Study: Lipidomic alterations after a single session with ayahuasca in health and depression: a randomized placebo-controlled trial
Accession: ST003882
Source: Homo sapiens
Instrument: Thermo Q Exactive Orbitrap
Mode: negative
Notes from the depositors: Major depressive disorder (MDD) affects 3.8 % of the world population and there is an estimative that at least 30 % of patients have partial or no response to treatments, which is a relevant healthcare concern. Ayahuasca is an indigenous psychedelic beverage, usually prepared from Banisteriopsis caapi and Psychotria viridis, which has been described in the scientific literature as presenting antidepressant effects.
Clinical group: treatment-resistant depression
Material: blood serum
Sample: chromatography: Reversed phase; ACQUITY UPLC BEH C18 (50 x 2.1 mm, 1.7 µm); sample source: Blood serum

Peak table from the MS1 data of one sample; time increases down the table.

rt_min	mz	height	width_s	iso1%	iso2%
1.22	189.0129	2.4e5	13	-	-
1.22	410.1617	1.4e5	8	-	-
1.22	494.8278	9.5e4	15	-	-
1.23	156.0276	2.1e5	9	-	-
1.23	128.0353	1.3e5	12	-	-
1.25	203.0202	3.6e5	12	-	-
1.25	477.2494	2.3e5	5	22	-
1.25	161.9938	9.5e4	13	-	-
1.26	355.9776	5.6e5	49	-	-
1.26	434.8610	4.3e5	62	30	-
1.26	272.8832	9.8e4	26	-	-
1.27	695.2989	3.4e5	6	42	38
1.27	144.0276	2.4e5	15	-	-
1.27	257.1394	1.2e5	32	-	-
1.27	200.0539	1.1e5	17	-	-
1.27	172.9498	1.1e5	29	-	-
1.27	104.0353	1.0e5	13	-	-
1.27	406.9359	9.5e4	41	-	-
1.30	233.9782	1.7e5	63	-	-
1.30	146.9707	1.5e5	52	-	-
1.30	236.9922	1.0e5	51	-	-
1.31	758.0464	5.4e5	4	40	24
1.31	755.0720	2.3e5	4	41	-
1.31	223.1703	1.4e5	6	-	-
1.31	131.0462	1.3e5	10	-	-
1.31	519.2594	1.1e5	6	-	-
1.32	118.0510	2.2e5	18	-	-
1.32	736.1376	1.2e5	5	-	-
1.34	141.0118	4.0e5	6	-	-
1.34	203.0283	2.8e5	15	-	-
1.34	470.2791	1.0e5	35	-	-
1.36	146.9599	1.9e5	48	-	-
1.37	144.0276	2.2e5	4	-	-
1.38	761.3544	3.8e5	5	47	-
1.38	764.3285	1.4e5	5	-	-
1.38	430.8605	1.4e5	13	-	-
1.38	408.8788	1.0e5	24	-	-
1.39	270.9349	2.1e5	21	-	-
1.39	412.9046	1.8e5	26	-	-
1.39	402.9997	1.5e5	15	-	-
1.39	142.9750	1.4e5	21	-	-
1.41	141.0114	4.4e5	29	-	-
1.41	320.9968	3.2e5	18	-	-
1.41	162.9397	1.5e5	15	-	-
1.42	330.9014	2.3e5	15	-	-
1.42	238.9939	2.2e5	14	-	-
1.42	200.1736	2.0e5	8	-	-
1.42	625.1634	1.3e5	4	-	-
1.43	533.2753	3.4e5	4	35	-
1.43	352.9378	1.5e5	16	-	-
1.44	689.1761	2.1e5	5	-	-
1.45	125.9000	1.3e5	17	-	-
1.45	236.9528	1.0e5	30	-	-
1.47	385.9701	1.3e5	40	-	-
1.47	1078.5218	1.0e5	7	-	-
1.47	354.2649	1.0e5	4	-	-
1.49	144.0276	1.9e5	4	-	-
1.49	753.1880	1.5e5	5	-	-
1.52	817.2001	9.8e4	3	-	-
1.53	987.0908	1.4e5	5	44	-
1.54	141.0615	1.9e5	13	-	-
1.54	471.1366	1.3e5	4	-	-
1.54	431.1840	1.1e5	4	-	-
1.55	141.0114	3.4e5	19	-	-
1.55	469.1397	2.8e5	5	-	-
1.55	141.0124	2.4e5	7	-	-
1.55	144.0276	2.0e5	7	-	-
1.57	225.1859	4.9e5	7	17	-
1.57	499.1713	1.2e5	4	-	-
1.58	234.1025	1.3e5	4	-	-
1.61	172.9652	1.1e5	27	-	-
1.63	332.8837	1.6e5	59	-	-
1.64	190.8945	1.7e5	25	-	-
1.66	125.9000	9.9e4	13	-	-
1.68	188.8974	2.4e5	52	-	-
1.68	546.2588	1.8e5	49	-	-
1.68	443.2601	1.4e5	54	-	-
1.68	314.8733	1.3e5	23	-	-
1.69	753.1882	1.0e5	7	-	-
1.71	654.8076	9.8e4	27	-	-
1.71	220.1189	9.5e4	6	-	-
1.73	293.9454	1.1e5	62	-	-
1.74	130.9921	1.6e5	17	-	-
1.74	172.9655	1.2e5	10	-	-
1.74	172.9503	9.5e4	19	-	-
1.75	375.8937	2.1e5	54	-	-
1.75	147.9629	2.1e5	53	-	-
1.75	371.8680	1.9e5	21	-	-
1.75	469.8851	1.9e5	22	39	-
1.75	334.8964	1.7e5	43	-	-
1.75	334.9925	1.3e5	62	-	-
1.75	512.8382	1.3e5	17	-	-
1.75	572.8048	1.2e5	18	-	-
1.76	221.0666	5.0e5	3	-	-
1.76	315.9269	3.8e5	65	-	-
1.76	254.9066	1.4e5	17	-	-
1.76	165.0192	1.1e5	14	-	-
1.76	256.9193	9.7e4	50	-	-
1.77	364.8889	4.4e5	44	25	52
1.77	312.8986	2.9e5	51	-	-
1.77	534.8198	1.1e5	62	-	-
1.77	442.2651	1.0e5	54	-	-
1.77	274.8793	9.5e4	25	-	-
1.79	293.8910	3.5e5	52	-	-
1.79	268.9014	2.0e5	46	-	-
1.79	373.8973	1.8e5	24	-	-
1.79	352.9486	1.5e5	28	-	-
1.79	433.2353	1.2e5	5	-	-
1.79	442.8663	1.2e5	21	-	-
1.79	289.9084	1.1e5	21	-	-
1.79	817.2005	1.0e5	7	-	-
1.80	392.9054	3.4e5	64	-	-
1.80	393.9041	1.5e5	28	-	-
1.80	251.2017	1.1e5	7	-	-
1.81	346.8784	2.6e5	26	-	-
1.81	433.9549	1.5e5	21	-	-
1.81	125.9000	1.0e5	10	-	-
1.82	294.8880	2.5e5	55	-	-
1.82	348.8753	1.4e5	28	-	-
1.82	508.8124	1.2e5	18	-	-
1.82	372.8653	1.2e5	26	-	-
1.82	364.9282	1.1e5	35	-	-
1.84	140.9863	9.9e4	18	-	-
1.85	142.9097	1.0e5	52	-	-
1.85	227.1288	1.0e5	53	-	-
1.86	121.9440	5.2e5	53	-	-
1.86	148.9700	3.7e5	52	-	-
1.86	144.0276	2.3e5	15	-	-
1.86	230.0279	1.9e5	3	-	-
1.86	118.9182	1.3e5	21	-	-
1.86	300.9120	1.1e5	13	-	-
1.87	197.9631	3.5e5	3	-	-
1.88	256.9578	2.4e5	20	-	-
1.88	556.8561	1.5e5	4	-	-
1.90	118.9694	4.0e5	9	-	-
1.90	255.9601	2.9e5	16	-	-
1.90	397.9307	2.2e5	12	-	-
1.90	240.9452	1.4e5	65	-	-
1.91	200.9450	5.9e5	10	-	-
1.91	377.0579	5.5e5	4	-	-
1.91	582.9189	5.1e5	6	-	-
1.91	364.9785	5.0e5	4	-	-
1.91	545.0151	4.9e5	6	-	-
1.91	664.9218	4.9e5	5	-	-
1.91	582.9731	4.6e5	6	-	-
1.91	129.9758	4.6e5	7	-	-
1.91	301.2171	3.3e5	6	-	-
1.91	528.9845	2.5e5	4	-	-
1.91	375.2024	2.4e5	4	-	-
1.91	257.0520	2.3e5	4	-	-
1.91	446.9541	2.3e5	6	-	-
1.91	198.9753	2.2e5	7	-	-
1.91	417.2122	2.2e5	6	-	-
1.91	508.9362	2.1e5	5	-	-
1.91	329.1604	2.0e5	7	-	-
1.91	348.9658	1.9e5	4	-	-
1.91	415.2337	1.6e5	5	-	-
1.91	169.0168	1.6e5	6	-	-
1.91	610.9600	1.5e5	6	-	-
1.91	201.0769	1.4e5	7	-	-
1.91	407.1878	1.1e5	8	-	-
1.91	278.9399	1.0e5	7	-	-
1.92	194.9885	5.9e5	3	-	-
1.92	307.9972	5.5e5	3	-	-
1.92	181.0093	5.3e5	7	-	-
1.92	282.9479	5.2e5	7	-	-
1.92	410.9870	5.0e5	5	-	-
1.92	492.9899	5.0e5	4	-	-
1.92	627.0177	4.8e5	4	-	-
1.92	413.0028	4.4e5	4	-	-
1.92	738.9994	4.4e5	4	-	-
1.92	331.0000	4.4e5	4	-	-
1.92	446.9810	3.9e5	3	-	-
1.92	537.3462	3.4e5	3	-	-
1.92	821.0021	3.4e5	3	-	-
1.92	282.9756	3.4e5	5	-	-
1.92	768.9604	3.4e5	5	-	-
1.92	389.0761	3.1e5	4	-	-
1.92	297.0078	3.1e5	6	-	-
1.92	292.0027	2.5e5	4	-	-
1.92	709.0200	2.4e5	4	-	-
1.92	388.9841	2.4e5	4	-	-
1.92	171.0274	2.4e5	6	-	-
1.92	431.2282	2.3e5	6	-	-
1.92	401.2177	2.1e5	3	-	-
1.92	660.8416	2.0e5	7	-	-
1.92	359.1708	2.0e5	4	-	-
1.92	371.1698	1.9e5	6	-	-
1.92	479.9341	1.9e5	6	-	-
1.92	113.0608	1.9e5	7	-	-
1.92	327.0002	1.9e5	7	-	-
1.92	419.9126	1.8e5	7	-	-
1.92	467.2875	1.6e5	6	-	-
1.92	100.9335	1.6e5	3	-	-
1.92	489.2706	1.6e5	4	-	-
1.92	209.9994	1.5e5	6	-	-
1.92	317.1600	1.5e5	8	-	-
1.92	361.1869	1.2e5	7	-	-
1.92	275.1499	1.1e5	4	-	-
1.93	364.9509	4.1e5	7	-	-
